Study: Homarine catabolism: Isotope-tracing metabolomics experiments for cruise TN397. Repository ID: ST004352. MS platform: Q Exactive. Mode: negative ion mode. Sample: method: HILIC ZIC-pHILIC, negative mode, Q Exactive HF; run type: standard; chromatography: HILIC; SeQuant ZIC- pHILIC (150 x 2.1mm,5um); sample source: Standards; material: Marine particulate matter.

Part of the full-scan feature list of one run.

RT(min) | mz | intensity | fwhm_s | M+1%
24.24 | 109.015 | 9.8e4 | 22 | -
24.24 | 192.078 | 7.4e4 | 86 | -
24.24 | 117.003 | 5.3e4 | 14 | -
24.24 | 131.046 | 4.5e4 | 5 | -
24.26 | 82.040 | 5.4e5 | 48 | -
24.26 | 103.039 | 1.6e5 | 120 | -
24.26 | 137.054 | 1.4e5 | 70 | -
24.26 | 136.014 | 1.2e5 | 57 | -
24.26 | 190.062 | 9.5e4 | 46 | -
24.26 | 90.019 | 7.8e4 | 29 | -
24.26 | 217.073 | 7.3e4 | 81 | -
24.26 | 64.018 | 5.0e4 | 8 | -
24.26 | 188.046 | 4.8e4 | 6 | -
24.26 | 174.078 | 4.2e4 | 5 | -
24.27 | 120.019 | 3.6e5 | 70 | -
24.27 | 96.056 | 1.7e5 | 87 | -
24.27 | 118.004 | 8.1e4 | 39 | -
24.27 | 158.046 | 6.9e4 | 10 | -
24.27 | 197.068 | 6.9e4 | 31 | -
24.27 | 183.041 | 5.4e4 | 15 | -
24.27 | 162.042 | 4.9e4 | 10 | -
24.27 | 244.084 | 4.7e4 | 37 | -
24.29 | 84.027 | 2.6e5 | 82 | -
24.29 | 128.034 | 2.3e5 | 83 | -
24.29 | 170.057 | 1.2e5 | 55 | -
24.29 | 132.029 | 6.9e4 | 33 | -
24.29 | 157.025 | 4.4e4 | 10 | -
24.31 | 76.990 | 5.1e5 | 37 | -
24.31 | 101.035 | 3.3e5 | 87 | -
24.31 | 112.014 | 1.4e5 | 66 | -
24.31 | 61.009 | 8.3e4 | 38 | -
24.31 | 126.038 | 7.9e4 | 82 | -
24.31 | 66.017 | 6.6e4 | 55 | -
24.31 | 122.043 | 6.4e4 | 67 | -
24.31 | 208.950 | 5.9e4 | 21 | -
24.31 | 179.046 | 5.3e4 | 20 | -
24.31 | 101.982 | 4.6e4 | 30 | -
24.32 | 87.019 | 3.0e5 | 73 | -
24.32 | 96.044 | 8.3e4 | 10 | -
24.32 | 168.077 | 7.6e4 | 73 | -
24.34 | 93.000 | 7.1e4 | 103 | -
24.34 | 159.040 | 6.2e4 | 9 | -
24.34 | 162.078 | 4.9e4 | 29 | -
24.35 | 73.028 | 2.4e5 | 140 | -
24.35 | 89.980 | 1.5e5 | 70 | -
24.35 | 198.052 | 6.8e4 | 41 | -
24.35 | 206.068 | 6.6e4 | 86 | -
24.35 | 213.073 | 5.4e4 | 8 | -
24.37 | 87.008 | 5.1e5 | 88 | -
24.37 | 91.021 | 1.8e5 | 32 | -
24.37 | 102.988 | 1.3e5 | 85 | -
24.37 | 137.071 | 4.7e4 | 8 | -
24.37 | 214.081 | 4.1e4 | 9 | -
24.40 | 168.041 | 2.0e5 | 74 | -
24.40 | 92.013 | 9.3e4 | 68 | -
24.40 | 130.014 | 8.2e4 | 36 | -
24.40 | 120.027 | 5.7e4 | 7 | -
24.40 | 178.025 | 5.6e4 | 28 | -
24.40 | 114.055 | 5.4e4 | 22 | -
24.40 | 151.070 | 5.2e4 | 11 | -
24.40 | 230.068 | 5.1e4 | 33 | -
24.40 | 114.038 | 4.4e4 | 16 | -
24.42 | 61.005 | 6.3e4 | 13 | -
24.42 | 140.054 | 4.6e4 | 16 | -
24.43 | 150.959 | 8.5e4 | 98 | -
24.43 | 178.073 | 5.1e4 | 7 | -
24.45 | 117.030 | 7.6e4 | 31 | -
24.46 | 119.024 | 5.8e5 | 23 | -
24.46 | 99.027 | 1.0e5 | 40 | -
24.46 | 117.003 | 4.5e4 | 14 | -
24.46 | 176.065 | 4.5e4 | 15 | -
24.48 | 61.027 | 8.6e4 | 14 | -
24.49 | 61.003 | 2.1e5 | 6 | -
24.49 | 89.023 | 1.8e5 | 85 | -
24.49 | 159.030 | 1.1e5 | 14 | -
24.49 | 138.038 | 6.8e4 | 46 | -
24.49 | 111.988 | 6.5e4 | 75 | -
24.49 | 108.008 | 4.4e4 | 7 | -
24.49 | 143.070 | 4.2e4 | 11 | -
24.53 | 119.024 | 5.9e5 | 13 | -
24.53 | 83.993 | 1.6e5 | 78 | -
24.53 | 61.998 | 1.0e5 | 27 | -
24.53 | 181.073 | 8.9e4 | 19 | -
24.53 | 189.041 | 7.8e4 | 48 | -
24.53 | 228.089 | 5.5e4 | 14 | -
24.53 | 146.046 | 4.8e4 | 11 | -
24.54 | 167.046 | 1.3e5 | 57 | -
24.54 | 206.057 | 5.7e4 | 35 | -
24.54 | 114.055 | 4.7e4 | 13 | -
24.54 | 131.045 | 4.6e4 | 13 | -
24.54 | 106.016 | 4.6e4 | 4 | -
24.54 | 198.078 | 4.5e4 | 12 | -
24.54 | 152.082 | 4.5e4 | 9 | -
24.56 | 72.008 | 4.9e5 | 74 | -
24.56 | 126.030 | 3.0e5 | 74 | -
24.56 | 112.039 | 3.0e5 | 81 | -
24.56 | 122.024 | 1.3e5 | 59 | -
24.56 | 142.025 | 8.8e4 | 48 | -
24.56 | 221.068 | 7.4e4 | 34 | -
24.56 | 166.025 | 7.1e4 | 68 | -
24.56 | 144.020 | 6.3e4 | 35 | -
24.56 | 95.979 | 5.9e4 | 12 | -
24.56 | 118.014 | 4.6e4 | 17 | -
24.57 | 61.017 | 4.9e5 | 9 | -
24.57 | 244.084 | 5.4e4 | 12 | -
24.59 | 191.057 | 2.1e5 | 86 | -
24.60 | 145.051 | 4.8e5 | 34 | -
24.60 | 61.017 | 3.8e5 | 17 | -
24.60 | 115.039 | 2.2e5 | 49 | -
24.60 | 106.016 | 8.1e4 | 6 | -
24.60 | 165.030 | 7.8e4 | 78 | -
24.60 | 126.066 | 5.9e4 | 80 | -
24.60 | 157.025 | 5.8e4 | 7 | -
24.60 | 188.046 | 5.3e4 | 17 | -
24.60 | 162.041 | 4.4e4 | 7 | -
24.62 | 102.055 | 1.1e5 | 61 | -
24.62 | 220.084 | 6.0e4 | 18 | -
24.62 | 111.038 | 4.8e4 | 7 | -
24.62 | 127.039 | 4.4e4 | 5 | -
24.62 | 71.024 | 4.3e4 | 6 | -
24.65 | 178.062 | 2.5e5 | 86 | -
24.65 | 143.045 | 1.9e5 | 72 | -
24.65 | 153.066 | 8.1e4 | 28 | -
24.65 | 148.014 | 6.7e4 | 7 | -
24.65 | 125.054 | 6.4e4 | 35 | -
24.65 | 161.035 | 5.8e4 | 13 | -
24.65 | 142.050 | 5.6e4 | 28 | -
24.66 | 139.050 | 4.2e5 | 88 | -
24.66 | 110.024 | 3.8e5 | 71 | -
24.66 | 155.046 | 2.2e5 | 70 | -
24.66 | 112.051 | 1.0e5 | 31 | -
24.66 | 232.084 | 8.0e4 | 53 | -
24.66 | 207.088 | 7.3e4 | 24 | -
24.66 | 151.025 | 6.7e4 | 31 | -
24.66 | 219.089 | 5.8e4 | 36 | -
24.66 | 91.039 | 5.4e4 | 81 | -
24.66 | 115.006 | 5.2e4 | 22 | -
24.66 | 184.062 | 5.1e4 | 19 | -
24.68 | 94.040 | 1.0e5 | 57 | -
24.68 | 99.055 | 9.8e4 | 43 | -
24.68 | 108.027 | 9.1e4 | 50 | -
24.68 | 97.011 | 7.0e4 | 26 | -
24.68 | 186.078 | 6.7e4 | 25 | -
24.68 | 214.081 | 4.7e4 | 6 | -
24.70 | 152.046 | 5.7e5 | 71 | -
24.70 | 150.030 | 3.9e5 | 82 | -
24.70 | 123.030 | 1.2e5 | 60 | -
24.70 | 209.068 | 8.8e4 | 62 | -
24.70 | 61.037 | 6.4e4 | 20 | -
24.70 | 179.046 | 4.2e4 | 13 | -
24.71 | 176.046 | 2.2e5 | 70 | -
24.71 | 169.061 | 1.1e5 | 9 | -
24.71 | 88.039 | 9.4e4 | 56 | -
24.71 | 106.016 | 8.2e4 | 4 | -
24.71 | 124.003 | 7.5e4 | 47 | -
24.71 | 171.041 | 7.0e4 | 57 | -
24.71 | 131.045 | 6.7e4 | 11 | -
24.71 | 92.974 | 5.7e4 | 24 | -
24.71 | 204.089 | 5.3e4 | 24 | -
24.71 | 165.049 | 4.9e4 | 19 | -
24.73 | 61.998 | 9.2e4 | 15 | -
24.73 | 82.016 | 5.1e4 | 38 | -
24.74 | 244.084 | 6.1e4 | 8 | -
24.76 | 100.003 | 4.9e5 | 78 | -
24.76 | 87.019 | 2.8e5 | 5 | -
24.76 | 116.034 | 1.8e5 | 60 | -
24.76 | 182.057 | 1.8e5 | 78 | -
24.76 | 92.032 | 1.6e5 | 86 | -
24.76 | 115.050 | 1.3e5 | 74 | -
24.76 | 106.016 | 6.7e4 | 8 | -
24.76 | 195.052 | 6.2e4 | 77 | -
24.76 | 183.041 | 5.2e4 | 18 | -
24.76 | 107.011 | 4.6e4 | 21 | -
24.77 | 123.019 | 5.5e5 | 76 | -
24.77 | 138.030 | 4.4e5 | 86 | -
24.77 | 94.029 | 4.3e5 | 88 | -
24.77 | 94.004 | 3.7e5 | 70 | -
24.77 | 116.024 | 2.5e5 | 29 | -
24.77 | 112.003 | 2.3e5 | 62 | -
24.77 | 89.013 | 2.2e5 | 57 | -
24.77 | 85.040 | 2.1e5 | 70 | -
24.77 | 193.073 | 2.0e5 | 68 | -
24.77 | 153.030 | 1.9e5 | 59 | -
24.77 | 139.014 | 1.7e5 | 15 | -
24.77 | 205.073 | 1.7e5 | 77 | -
24.77 | 109.003 | 1.7e5 | 46 | -
24.77 | 194.057 | 1.4e5 | 75 | -
24.77 | 121.003 | 1.1e5 | 47 | -
24.77 | 102.027 | 7.8e4 | 18 | -
24.77 | 178.025 | 7.2e4 | 12 | -
24.77 | 162.078 | 6.3e4 | 17 | -
24.77 | 208.950 | 6.3e4 | 22 | -
24.77 | 108.039 | 6.0e4 | 67 | -
24.79 | 149.035 | 2.0e5 | 80 | -
24.79 | 177.041 | 1.5e5 | 68 | -
24.79 | 180.077 | 1.0e5 | 48 | -
24.79 | 124.039 | 1.0e5 | 79 | -
24.79 | 128.046 | 8.1e4 | 52 | -
24.79 | 163.051 | 8.1e4 | 12 | -
24.79 | 191.093 | 5.1e4 | 17 | -
